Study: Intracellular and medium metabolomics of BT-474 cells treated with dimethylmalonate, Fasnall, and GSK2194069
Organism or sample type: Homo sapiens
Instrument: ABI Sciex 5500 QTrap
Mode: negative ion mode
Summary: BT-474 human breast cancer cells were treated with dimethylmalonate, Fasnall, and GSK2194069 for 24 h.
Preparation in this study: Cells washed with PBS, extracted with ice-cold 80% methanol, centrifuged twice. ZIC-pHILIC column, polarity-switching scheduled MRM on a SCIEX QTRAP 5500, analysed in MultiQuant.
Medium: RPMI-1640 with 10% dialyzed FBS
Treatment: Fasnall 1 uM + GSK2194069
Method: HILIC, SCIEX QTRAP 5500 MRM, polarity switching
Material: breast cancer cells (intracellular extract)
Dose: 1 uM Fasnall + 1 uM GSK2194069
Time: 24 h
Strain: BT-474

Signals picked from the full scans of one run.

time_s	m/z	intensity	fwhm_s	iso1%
46	253.217	1.1e3	6	-
90	143.108	7.5e4	12	-
91	269.249	1.7e4	22	-
91	78.960	1.9e3	11	-
93	253.217	6.1e4	24	-
93	227.202	1.6e4	22	-
94	255.230	3.0e5	16	-
96	78.960	2.3e3	8	-
98	93.035	2.7e5	5	-
98	195.045	2.3e5	5	-
98	78.960	3.4e3	8	-
103	88.052	4.1e4	14	-
153	59.014	5.4e5	121	-
162	93.035	3.3e5	7	-
162	195.045	2.7e5	7	-
165	88.052	8.7e5	7	-
165	73.030	7.1e5	7	-
165	78.960	8.2e3	7	-
165	78.960	2.9e3	5	-
168	78.960	5.7e3	7	-
184	71.014	3.8e5	17	-
184	87.009	2.2e5	17	-
228	147.045	5.3e5	19	-
249	78.960	8.8e2	4	-
252	87.009	6.6e2	9	-
256	78.960	2.6e3	5	-
257	78.960	4.3e2	4	-
260	78.960	5.5e3	5	-
267	78.960	1.1e4	12	-
269	78.960	1.0e4	5	-
274	78.960	8.2e3	5	-
278	408.011	9.1e2	5	-
280	78.960	7.2e3	7	-
282	408.011	7.0e2	8	-
285	78.960	5.0e3	4	-
286	78.960	7.9e2	4	-
296	78.960	1.0e5	9	-
300	78.960	1.2e5	7	-
303	408.011	2.4e3	13	-
304	78.960	1.2e5	7	-
310	408.011	1.8e3	9	-
312	87.009	5.7e3	22	-
315	78.960	4.8e3	6	-
319	78.960	2.8e3	6	-
324	408.011	1.1e4	5	-
327	78.960	4.8e4	11	-
327	408.011	2.7e4	6	-
328	408.011	4.5e4	5	-
331	78.960	1.0e5	5	-
331	408.011	6.0e4	6	-
333	78.960	1.1e5	6	-
334	78.960	8.3e4	5	-
334	408.011	4.7e4	6	-
340	408.011	1.4e4	5	-
345	78.960	1.1e4	6	-
348	78.960	8.5e3	10	-
359	120.012	2.0e4	32	-
364	78.960	8.0e3	10	-
366	272.900	4.3e5	12	-
366	78.960	3.4e4	7	-
367	408.011	1.5e4	7	-
369	78.960	2.9e4	12	-
373	78.960	9.8e4	7	-
373	408.011	6.0e4	7	-
373	87.009	7.2e3	14	-
374	78.960	1.1e5	11	-
376	88.040	1.7e6	5	-
376	78.960	1.2e5	7	-
376	408.011	6.4e4	7	-
378	78.960	1.2e5	7	-
380	408.011	5.9e4	8	-
381	102.056	8.7e6	14	-
381	128.035	3.9e6	12	-
381	78.960	1.1e5	7	-
385	408.011	2.1e4	7	-
386	79.957	6.1e6	12	-
386	78.960	3.4e4	7	-
388	78.960	2.2e4	7	-
391	78.960	1.2e4	9	-
393	88.040	2.5e6	10	-
393	78.960	7.6e3	5	-
395	115.004	6.9e5	10	-
396	88.040	2.1e6	11	-
402	78.960	4.4e3	7	-
404	408.011	3.1e3	15	-
407	73.033	2.0e6	13	-
407	115.004	6.2e4	7	-
407	78.960	4.1e3	7	-
409	99.009	2.5e5	13	-
409	71.014	5.7e3	9	-
411	78.960	4.2e3	11	-
424	102.056	5.8e4	11	-
424	120.012	1.4e4	27	-
425	78.960	4.7e3	7	-
429	74.007	3.0e3	22	-
436	115.004	1.4e6	8	-
436	71.014	4.6e5	15	-
442	71.014	1.4e6	13	-
446	115.004	3.6e6	9	-
446	408.011	6.4e3	13	-
448	79.957	2.1e3	6	-
462	74.007	6.0e2	14	-
467	408.011	1.2e5	9	-
469	426.020	7.8e4	13	-
472	408.011	1.5e5	7	-
472	78.960	1.0e4	16	-
474	408.011	1.4e5	11	-
478	408.011	5.6e4	6	-
501	408.011	7.2e2	20	-
522	111.009	6.4e6	23	-
522	173.009	6.2e5	34	-
529	78.960	1.4e3	16	-
531	408.011	4.8e2	14	-
536	408.011	3.0e2	7	-
776	131.083	1.6e6	20	-
776	156.078	9.9e4	20	-
